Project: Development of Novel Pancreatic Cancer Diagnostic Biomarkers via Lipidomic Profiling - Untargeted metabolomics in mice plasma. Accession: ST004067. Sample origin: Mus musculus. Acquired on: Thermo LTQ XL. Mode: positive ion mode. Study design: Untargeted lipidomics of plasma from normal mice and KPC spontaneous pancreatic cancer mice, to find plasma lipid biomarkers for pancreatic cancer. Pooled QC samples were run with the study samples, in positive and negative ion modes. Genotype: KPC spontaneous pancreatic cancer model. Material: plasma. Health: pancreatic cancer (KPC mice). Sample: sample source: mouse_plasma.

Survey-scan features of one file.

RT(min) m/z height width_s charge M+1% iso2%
6.97 115.202 6.1e5 4 - - -
6.99 115.196 5.0e5 3 - - -
7.04 301.139 1.2e6 10 - - -
7.04 259.189 1.2e6 7 - - -
7.04 279.157 9.5e5 15 - - -
7.04 149.022 8.9e5 15 - - -
7.04 391.282 7.5e5 13 - - -
7.04 281.171 5.6e5 10 - - -
7.04 768.587 4.5e5 4 - - -
7.05 104.106 6.2e5 10 - - -
7.07 284.293 3.9e5 31 - - -
7.08 272.293 1.1e6 18 - - -
7.12 834.597 5.8e5 5 1 53 -
7.12 734.566 5.3e5 5 - - -
7.20 760.582 2.1e6 6 1 44 12
7.20 259.281 4.2e5 5 - - -
7.20 782.564 2.3e5 2 - - -
7.20 256.262 2.0e5 9 - - -
7.27 115.198 2.4e5 6 - - -
7.29 810.596 1.8e6 8 1 48 -
7.29 185.092 2.6e5 4 - - -
7.29 143.045 2.5e5 2 - - -
7.34 466.496 2.9e5 4 - - -
7.35 259.189 5.8e5 11 - - -
7.39 185.092 2.5e5 7 - - -
7.42 788.603 2.7e5 9 - - -
7.47 786.596 2.0e6 18 1 47 -
7.57 421.399 4.6e5 8 - - -
7.57 122.125 3.1e5 29 - - -
7.67 284.293 2.8e5 5 - - -
7.73 480.511 6.5e6 12 1 33 -
7.82 135.101 4.8e5 43 - - -
7.89 195.035 4.2e5 25 - - -
7.92 259.281 5.6e5 3 - - -
7.99 270.314 7.3e6 14 1 19 -
7.99 143.045 4.2e5 4 - - -
8.04 104.106 5.7e5 8 - - -
8.06 494.527 8.5e5 22 - - -
8.16 788.613 5.6e5 9 - - -
8.21 104.106 6.3e5 9 - - -
8.24 143.045 4.1e5 12 - - -
8.37 104.106 6.4e5 5 - - -
8.39 288.315 5.8e5 36 - - -
8.39 564.460 4.3e5 11 - - -
8.43 286.309 3.5e7 70 1 20 -
8.50 79.075 5.3e5 6 - - -
8.57 259.263 8.0e5 23 - - -
8.57 143.045 5.6e5 4 - - -
8.57 309.203 4.8e5 4 - - -
8.68 259.281 8.5e5 5 - - -
8.68 647.456 2.1e6 9 1 42 -
8.77 508.543 7.0e6 11 1 35 -
8.90 259.201 1.4e6 32 - - -
9.03 464.449 5.5e6 11 1 13 -
9.06 463.446 1.9e7 11 - - -
9.06 259.281 9.0e5 32 - - -
9.07 369.350 8.9e5 67 - - -
9.19 813.681 8.6e5 7 - - -
9.25 104.106 6.2e5 6 - - -
9.43 259.189 1.2e6 7 - - -
9.47 104.106 7.7e5 7 - - -
9.63 259.189 1.5e6 15 - - -
9.63 259.269 1.1e6 13 - - -
9.63 393.296 6.7e5 18 - - -
9.71 259.281 9.7e5 4 - - -
9.83 259.189 1.3e6 4 - - -
9.87 259.281 9.4e5 18 - - -
10.01 259.202 1.3e6 18 - - -
10.07 536.574 3.6e6 16 1 36 -
10.15 601.547 7.6e5 6 - - -
10.20 259.201 1.3e6 8 - - -
10.40 149.022 1.3e6 541 - - -
10.52 258.278 6.1e6 148 1 17 -
10.52 259.203 1.3e6 14 - - -
10.54 391.282 9.5e5 538 - - -
10.59 279.158 1.7e6 340 - - -
10.62 259.264 7.9e5 5 - - -
10.75 115.014 5.0e5 5 - - -
10.81 383.814 8.0e5 18 - - -
10.99 115.014 5.2e5 5 - - -
11.00 365.301 9.9e5 237 - - -
11.00 461.354 4.6e5 3 - - -
11.17 461.354 5.0e5 3 - - -
11.21 272.293 4.9e5 3 - - -
11.40 115.014 6.0e5 30 - - -
11.52 171.098 5.4e5 24 - - -
11.72 369.350 1.8e6 38 - - -
11.72 719.570 1.4e6 33 - - -
11.84 629.577 1.0e6 16 - - -
12.08 522.558 7.3e5 10 - - -
12.21 369.349 7.0e5 2 - - -
12.24 83.046 7.0e5 4 - - -
12.24 226.950 6.1e5 12 - - -
12.35 282.174 5.0e5 3 - - -
12.63 115.014 7.0e5 96 - - -
12.72 282.174 5.8e5 30 - - -
12.77 83.046 5.5e5 5 - - -
12.83 414.267 5.3e5 4 - - -
12.91 393.295 7.3e5 182 - - -
13.02 226.950 5.5e5 37 - - -
13.04 171.098 6.7e5 95 - - -
13.25 226.950 6.5e5 13 - - -
13.37 369.349 6.8e6 45 - - -
13.37 695.570 5.0e6 41 1 47 -
13.40 533.524 8.2e6 17 1 32 -
13.48 370.353 1.9e6 43 - - -
13.69 259.189 1.4e6 404 - - -
14.32 282.174 6.2e5 49 - - -
14.34 171.098 7.2e5 228 - - -
14.61 414.267 4.8e5 4 - - -
14.65 83.046 6.0e5 5 - - -
14.69 309.202 1.0e6 487 - - -
14.83 281.171 3.9e6 487 - - -
14.83 414.267 5.1e5 7 - - -
14.86 413.264 2.1e6 233 - - -
14.86 365.301 1.1e6 225 - - -
15.03 301.139 8.3e6 483 1 17 -
15.03 157.083 1.7e6 504 - - -
15.03 185.092 1.6e6 432 - - -
15.03 393.296 7.4e5 102 - - -
15.03 158.963 6.4e5 32 - - -
15.03 414.267 5.6e5 5 - - -
15.38 209.051 1.2e6 547 - - -
15.38 83.046 7.8e5 5 - - -
15.59 369.349 7.0e6 47 1 29 -
15.59 671.570 6.4e6 45 - - -
15.66 672.573 3.0e6 45 1 24 -
15.95 393.296 6.0e5 8 - - -
16.06 561.555 1.6e6 21 - - -
16.68 282.174 5.7e5 39 - - -
16.73 158.963 5.6e5 6 - - -
16.79 393.295 7.5e5 75 - - -
16.83 83.046 6.0e5 9 - - -
16.96 115.014 8.1e5 217 - - -
17.07 143.045 1.2e6 445 - - -
17.11 414.267 4.9e5 6 - - -
17.29 195.035 7.8e5 18 - - -
17.33 369.349 3.9e5 8 - - -
17.37 466.532 6.6e5 9 - - -
17.37 115.014 4.0e5 5 - - -
17.50 362.924 6.1e5 10 - - -
17.50 118.122 5.1e5 14 - - -
17.53 294.937 6.6e5 13 - - -
17.54 158.963 2.4e6 15 - - -
17.54 90.976 1.3e6 13 - - -
17.54 83.046 1.1e6 15 - - -
17.55 226.950 3.4e6 13 - - -
17.56 134.117 5.4e5 11 - - -
17.63 220.933 5.1e5 6 - - -
17.63 288.920 4.1e5 4 - - -
17.68 152.946 6.3e5 17 - - -
17.72 177.042 7.8e5 10 - - -
17.72 163.027 4.8e5 6 - - -
17.74 145.016 7.8e6 11 - - -
17.74 205.074 6.2e6 11 1 7 -
17.74 189.096 4.0e6 7 - - -
17.74 161.065 1.1e6 7 - - -
17.74 129.039 1.1e6 7 - - -
17.74 274.974 6.0e5 5 - - -
17.74 116.985 4.3e5 4 - - -
17.77 185.092 3.7e5 33 - - -
17.83 143.045 3.1e5 14 - - -
18.00 369.350 3.0e5 17 - - -
18.10 149.022 4.2e5 22 - - -
18.11 143.045 2.4e5 4 - - -
18.16 149.041 3.5e5 5 - - -
18.24 149.022 4.6e5 7 - - -
18.24 177.042 2.7e5 10 - - -
18.31 149.040 4.5e5 5 - - -
18.42 115.270 2.3e5 3 - - -
18.46 391.282 2.7e5 5 - - -
18.50 149.116 2.5e5 4 - - -
18.54 195.035 3.2e5 92 - - -
18.59 391.282 2.6e5 4 - - -
18.65 115.270 2.8e5 4 - - -
18.70 149.022 4.1e5 4 - - -
19.02 121.122 1.6e7 117 - - -
19.03 115.283 2.5e5 3 - - -
19.03 391.282 2.3e5 3 - - -
19.07 149.023 5.3e5 6 - - -
19.22 149.034 6.1e5 17 - - -
19.33 115.264 2.7e5 4 - - -
19.37 149.022 6.3e5 5 - - -
19.45 149.033 5.9e5 3 - - -
19.48 195.035 2.7e5 14 - - -
19.73 195.035 3.0e5 9 - - -
